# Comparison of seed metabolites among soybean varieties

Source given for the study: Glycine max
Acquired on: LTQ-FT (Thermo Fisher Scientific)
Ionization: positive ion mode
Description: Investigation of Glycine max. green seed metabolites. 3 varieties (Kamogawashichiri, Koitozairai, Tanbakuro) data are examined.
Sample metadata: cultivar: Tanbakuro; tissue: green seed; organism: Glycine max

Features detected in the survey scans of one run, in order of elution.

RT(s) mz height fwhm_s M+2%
1819 224.186 9.0e2 16 -
1819 267.236 7.0e2 12 -
1822 377.041 2.1e3 95 -
1825 607.265 1.3e3 25 -
1825 382.029 1.3e3 60 -
1825 811.375 1.2e3 93 -
1827 391.284 1.9e3 61 -
1827 1119.631 1.2e3 41 -
1827 943.291 8.1e2 25 -
1827 612.208 7.7e2 35 -
1830 471.765 4.5e3 11 -
1830 471.780 2.4e3 14 -
1830 1494.593 2.2e3 66 -
1830 376.019 2.1e3 36 -
1830 314.510 1.6e3 9 -
1830 471.772 1.5e3 17 -
1830 314.497 1.4e3 9 -
1830 943.250 1.3e3 20 -
1830 188.016 1.3e3 25 -
1832 471.728 2.6e3 11 -
1832 471.736 1.9e3 11 -
1832 471.784 1.5e3 17 -
1832 943.303 1.5e3 12 -
1832 471.721 1.4e3 14 -
1832 314.500 1.3e3 9 -
1834 943.650 2.4e3 20 -
1834 1102.580 1.2e3 41 -
1836 810.851 1.3e3 57 -
1836 611.287 1.3e3 67 -
1836 1118.597 8.6e2 65 -
1836 380.026 7.5e2 32 -
1839 810.962 1.6e3 144 -
1839 1146.757 1.6e3 35 -
1839 715.507 1.2e3 59 -
1839 1140.569 8.1e2 31 -
1842 1131.560 3.5e3 11 -
1842 405.203 7.6e2 93 -
1844 378.050 1.2e3 58 -
1844 715.536 1.1e3 27 -
1847 1132.741 2.9e3 60 -
